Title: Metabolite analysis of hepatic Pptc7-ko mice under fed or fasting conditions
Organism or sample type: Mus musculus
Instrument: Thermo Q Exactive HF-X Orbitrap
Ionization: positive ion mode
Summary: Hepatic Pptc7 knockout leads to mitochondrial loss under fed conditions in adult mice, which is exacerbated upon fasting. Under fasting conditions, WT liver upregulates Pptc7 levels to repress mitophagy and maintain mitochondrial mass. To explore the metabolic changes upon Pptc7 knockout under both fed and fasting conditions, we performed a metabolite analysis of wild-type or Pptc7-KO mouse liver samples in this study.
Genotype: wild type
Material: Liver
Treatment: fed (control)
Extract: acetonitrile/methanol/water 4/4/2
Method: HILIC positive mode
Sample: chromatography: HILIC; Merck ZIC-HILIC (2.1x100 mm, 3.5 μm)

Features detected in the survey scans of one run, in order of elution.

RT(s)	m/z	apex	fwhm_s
188	139.9145	1.8e6	11
188	799.4893	6.6e5	14
188	256.2629	5.9e5	16
188	160.0308	4.8e5	23
188	273.9764	4.3e5	13
188	821.4731	3.8e5	22
188	214.2163	3.8e5	13
189	178.0720	1.5e6	22
189	274.5675	5.4e5	13
189	239.2480	3.4e5	7
190	241.1907	1.5e6	21
190	272.2579	1.4e6	14
190	154.0530	1.1e6	14
190	293.8952	4.5e5	97
190	652.3365	3.5e5	15
190	628.5370	3.1e5	28
190	192.1592	3.0e6	21
190	175.0014	1.5e6	23
191	200.0540	1.4e6	22
192	332.3152	8.6e5	12
192	98.0716	7.8e5	3
192	176.0349	4.3e5	15
192	446.3983	2.9e5	12
194	250.1040	4.3e5	9
195	107.9670	2.1e6	10
195	260.2579	5.3e5	14
195	213.2322	6.5e5	7
196	829.5532	9.5e5	118
197	171.1489	7.7e5	24
198	126.0774	2.9e5	18
200	104.9925	3.5e6	44
200	81.0452	1.1e6	3
200	98.0716	6.9e5	3
200	230.0511	2.1e6	18
200	252.0330	8.5e5	18
200	170.0479	3.9e5	18
200	449.2330	3.6e5	8
200	360.3616	3.3e5	7
202	248.2489	9.7e5	12
203	150.0945	6.1e5	20
203	333.3338	5.6e5	10
203	908.6872	3.6e5	9
203	246.4927	3.0e5	13
204	130.0862	2.4e6	15
204	202.2161	7.3e5	40
204	244.2266	5.4e5	10
205	228.2319	3.3e5	21
205	177.0743	4.0e5	26
206	799.5096	3.6e5	31
206	892.6925	3.4e5	33
206	282.1904	3.1e5	8
207	114.1452	3.5e5	10
208	372.3465	5.3e5	20
210	115.0633	8.7e5	24
210	232.2267	3.8e5	13
211	373.3403	3.9e5	7
211	399.1268	3.8e5	27
211	528.2697	2.5e6	20
211	227.1246	1.8e6	17
211	377.1447	1.1e6	18
211	550.4457	6.9e5	6
211	152.0218	5.5e5	25
211	489.3176	4.3e5	21
212	629.3567	3.4e5	16
213	136.0480	3.2e6	25
213	155.0925	5.0e5	23
215	114.0914	8.6e5	23
216	166.0721	1.7e6	26
217	81.0452	1.1e6	2
217	98.0716	9.8e5	2
218	123.9407	1.9e6	33
218	129.0658	4.1e5	65
218	270.3149	3.9e5	21
219	139.9144	1.9e6	34
219	86.0969	1.6e6	83
219	104.1072	1.4e6	13
219	248.1496	4.8e5	8
219	164.9670	4.7e5	272
219	316.1749	4.1e5	16
219	309.8691	3.1e5	45
219	146.0995	1.5e6	21
221	694.4945	7.1e5	22
221	259.2818	5.0e5	16
223	112.0871	1.5e6	47
224	152.0703	5.6e5	19
224	119.0602	1.2e6	4
225	258.2787	3.0e6	18
225	107.9670	2.2e6	33
225	481.2803	1.3e6	80
225	81.0452	1.1e6	3
225	98.0716	8.0e5	3
225	208.9179	5.8e5	130
226	242.2838	6.4e5	16
226	792.6029	3.0e5	14
226	74.0969	1.0e6	7
226	94.0654	8.0e5	6
227	123.9407	1.8e6	4
227	112.0870	1.7e6	7
227	104.1072	1.3e6	3
227	137.0456	1.2e6	16
228	236.1174	3.4e5	9
228	212.3182	1.1e6	6
229	211.9154	7.3e5	7
230	107.9670	2.2e6	7
230	118.0652	1.3e6	8
230	104.1072	1.3e6	6
230	201.1595	9.4e5	24
231	262.2371	2.3e6	16
231	271.0918	1.6e6	19
231	626.3210	8.8e5	12
231	588.3728	5.1e5	14
231	645.2391	4.9e5	19
231	913.5274	4.3e5	68
231	282.2784	5.1e5	23
231	293.0738	4.0e5	16
231	486.2239	3.3e5	8
231	198.0429	3.1e5	30
231	889.5266	2.8e5	32
232	153.0404	6.4e5	24
233	211.1099	5.0e5	14
233	98.0715	1.0e6	3
233	211.3639	8.5e5	3
233	212.8761	8.1e5	3
234	119.0603	2.4e6	10
234	118.0652	1.5e6	8
234	77.0389	5.4e5	11
234	93.0574	3.5e5	6
235	79.9902	3.4e6	257
235	112.0870	1.9e6	3
235	195.0912	1.7e6	14
235	123.9407	1.6e6	6
235	94.0654	1.3e6	13
235	226.0966	6.8e5	13
235	263.2404	3.9e5	15
236	228.1129	2.8e5	17
237	212.3184	1.3e6	7
237	192.9441	5.2e5	129
237	877.5719	4.5e5	15
237	177.1054	3.7e5	21
237	211.9211	3.3e5	5
237	587.3693	1.0e6	15
237	402.3568	6.5e5	10
238	446.3985	5.8e5	14
238	277.9213	4.3e5	81
238	107.9670	2.1e6	42
239	114.0914	1.2e6	57
239	171.1852	2.9e5	10
241	224.8918	4.1e5	270
242	214.2524	3.7e6	13
243	150.0758	3.2e5	15
244	148.9931	2.0e6	237
244	123.9407	1.8e6	154
244	126.0661	5.5e5	17
244	296.1395	4.4e5	8
245	81.0452	1.3e6	3
245	98.0716	7.5e5	6
245	526.2910	3.6e5	42
247	272.1850	1.0e6	13
247	272.2942	6.3e5	31
247	234.1883	1.7e6	10
247	361.2334	7.2e5	8
250	432.3829	5.1e5	15
253	774.5320	1.1e6	44
253	329.2791	1.1e6	11
253	216.1413	8.2e5	7
253	98.0716	7.1e5	3
253	186.1849	5.5e5	12
253	777.5118	3.7e5	5
253	892.6925	2.8e5	19
254	186.2213	6.7e5	15
255	226.0817	6.2e5	28
255	328.3203	4.4e5	10
256	81.0452	1.1e6	3
256	98.0716	7.4e5	4
257	118.0863	1.1e6	33
257	248.1675	6.6e5	10
257	200.2005	5.3e5	12
263	799.5095	3.4e5	35
263	286.2734	3.3e5	12
264	300.2891	3.1e6	10
264	112.0871	2.6e6	57
264	217.1907	6.3e5	13
265	74.0970	1.1e6	41
265	192.1491	2.9e5	11
266	129.0770	5.1e5	41
266	201.1958	3.0e5	13
266	400.3163	5.7e5	9
268	228.2318	7.6e5	12
268	157.1697	6.1e5	11
270	137.1071	3.1e5	68
270	228.2682	5.8e5	10
271	232.1184	2.3e6	10
272	321.2022	7.6e5	9
272	182.1901	3.6e5	13
272	345.2563	8.8e5	9
274	112.0507	1.5e6	12
274	505.4103	2.0e6	14
274	201.1594	1.1e6	29
274	272.2578	8.5e5	16
275	74.0969	1.3e6	10
275	131.1564	1.3e6	11
275	544.3622	8.7e5	8
276	98.0716	1.0e6	3
276	130.5233	3.8e5	6
276	129.7963	3.7e5	7
276	172.0787	6.0e5	12
277	216.1413	2.9e6	10
278	305.2250	5.5e5	10
278	126.8953	3.9e5	22
281	200.2369	2.9e6	9
281	289.2479	1.9e6	10
281	282.2785	8.5e5	15
282	165.9235	4.2e5	22
282	124.8973	3.9e5	21
284	270.3149	4.7e5	18
285	167.9215	3.9e5	21
288	166.0972	5.4e5	175
288	344.3150	4.1e5	15
291	112.0507	2.6e6	22
291	175.1260	7.5e5	10
292	238.1796	3.3e5	15
293	276.0870	2.8e6	23
293	292.0608	6.3e5	19
293	244.2267	3.0e5	14
294	255.1086	8.7e5	19
294	242.2837	4.6e5	15
295	172.2057	5.6e5	11
295	174.1486	2.7e6	23
295	256.1010	3.9e5	18
296	272.2942	8.0e5	16
299	360.2849	5.4e5	10
300	316.2840	2.4e6	14
301	200.1641	1.1e6	12
301	286.0892	4.4e5	20
301	155.1540	3.4e5	19
302	258.2787	3.1e6	14
303	317.2875	5.5e5	14
304	259.2820	5.3e5	13
305	317.1710	5.4e5	10
305	214.2525	4.2e5	15
305	227.9698	3.2e5	45
306	156.1381	1.2e6	74
306	188.0559	4.9e5	14
307	750.5168	3.4e5	57
307	244.2631	2.6e6	23
307	694.4946	1.3e6	105
307	798.5057	5.7e5	102
307	608.3935	3.3e5	46
309	247.2457	2.9e5	16
309	142.1224	5.4e5	276
311	246.2423	1.7e6	21
311	305.2251	1.4e6	13
313	132.0476	7.8e5	13
315	211.9960	7.3e5	40
315	246.1696	7.8e5	14
315	298.1140	3.9e5	28
316	892.6926	1.5e6	12
320	332.3156	2.9e5	27
321	695.4980	6.1e5	93
321	106.0687	5.6e5	31
321	210.0869	3.0e5	136
322	364.2838	1.6e6	16
322	88.0761	9.5e5	384
322	186.2213	8.3e5	13
323	682.4851	3.9e5	98
325	81.0452	1.1e6	4
325	98.0716	8.3e5	4
327	172.0787	2.1e6	14
327	301.1938	1.3e6	14
327	210.1332	1.3e6	36
328	139.9144	2.1e6	165
328	141.9126	3.4e5	268
331	446.2528	3.7e5	108
331	645.2394	3.5e5	61
334	166.0972	4.9e5	11
337	864.6613	4.4e5	12
339	97.0764	9.6e5	169
339	151.1227	6.9e5	31
339	84.0812	6.0e5	77
341	709.5137	9.7e5	133
341	561.2652	5.4e5	67
341	576.2357	4.3e5	69
345	148.0246	7.2e5	14
345	277.1397	8.6e5	15
345	402.3933	4.1e5	14
346	560.2619	1.7e6	82
346	499.2908	7.0e5	66
346	554.2541	6.5e5	69
346	228.0974	5.4e5	27
348	159.0762	4.8e5	38
348	260.2215	3.0e5	16
351	356.2536	4.4e5	16
353	166.0972	4.8e5	7
353	446.3985	3.8e5	15
353	776.5550	3.1e5	23
354	539.2834	1.6e6	70
354	143.0813	4.3e5	161
356	200.1641	3.4e6	16
357	98.0716	7.9e5	6
357	188.0559	3.2e5	14
359	301.1938	4.9e5	19
360	516.2982	1.6e6	70
360	374.3620	1.4e6	16
360	750.5403	4.7e5	19
361	156.1017	2.8e5	18
363	192.0297	4.6e5	13
364	170.0478	2.2e6	16
364	517.3014	5.0e5	64
365	360.3465	1.5e6	15
365	216.0661	3.4e5	45
366	498.2875	2.6e6	71
366	113.0711	7.8e5	5
367	81.0452	1.4e6	4
367	194.0842	1.3e6	45
367	748.5262	1.1e6	23
367	99.0556	9.3e5	152
367	98.0716	9.2e5	5
367	119.0856	6.2e5	173
367	433.2406	2.9e5	130
367	138.1024	6.4e5	76
368	174.1850	2.7e6	16
368	270.2421	7.8e5	171
368	161.1282	4.2e5	34
369	752.5582	3.9e5	25
369	361.3498	3.7e5	13
369	708.5104	1.9e6	135
369	607.3899	8.1e5	64
372	460.2682	6.3e5	137
372	680.4789	3.3e6	148
372	776.5104	6.4e5	137
374	106.0865	2.8e5	104
374	681.4823	1.7e6	120
374	812.5175	1.5e6	29
374	432.2372	1.0e6	131
374	725.5301	5.8e5	21
374	125.0902	3.7e5	177
374	828.4927	3.3e5	15
375	184.0635	6.9e5	16
377	724.5267	1.1e6	21
377	194.1536	1.1e6	16
377	347.3342	1.1e6	16
377	307.1467	1.0e6	14
377	204.1866	3.6e5	22
377	144.0765	3.4e5	22
378	171.1489	1.7e6	21
379	104.1072	2.0e6	152
379	81.0452	1.3e6	2
379	98.0716	7.6e5	3
379	167.1289	3.3e5	62
381	432.3827	5.5e5	15
382	102.0916	1.4e6	36
382	71.0609	8.8e5	261
382	448.4138	3.1e5	17
383	788.5182	2.7e6	27
383	813.5206	8.2e5	29
383	289.2561	8.0e5	55
383	814.5327	7.7e5	29
383	649.5179	5.9e5	26
383	651.5331	3.0e5	23
383	625.5176	8.3e5	25
383	810.5026	4.1e5	32
386	390.3568	4.3e5	15
388	112.0870	1.5e6	6
390	132.0476	2.7e6	10
390	112.0871	1.5e6	30
391	261.1626	3.4e6	15
391	86.0969	2.9e6	162
391	188.1641	9.9e5	24
391	809.4885	4.0e5	13
391	123.0552	2.2e6	4
391	803.4792	4.9e5	13
391	824.4590	3.1e5	10
393	162.1485	8.4e5	18
393	166.0716	7.2e5	18
393	174.0745	2.9e5	13
393	623.5022	2.9e6	15
393	763.5076	2.3e6	17
393	771.5662	5.4e5	24
393	752.5204	2.9e5	15
394	784.4880	8.1e5	16
394	284.0983	5.4e5	41
394	173.0820	5.1e5	12
394	316.2841	2.9e5	17
395	802.4760	1.0e6	13
395	808.4851	8.8e5	14
396	218.1382	1.2e6	15
396	785.4918	4.2e5	13
396	795.5688	3.3e5	33
396	98.0716	1.1e6	5
396	113.0711	7.4e5	7
396	597.4871	3.2e5	12
396	140.0816	3.2e5	6
397	123.0553	2.2e6	27
397	81.0452	1.3e6	7
397	164.0560	3.1e5	18
398	599.5024	1.4e6	13
398	234.1519	3.2e5	13
398	362.3256	2.7e6	13
399	139.9144	1.7e6	26
399	100.0508	3.7e5	20
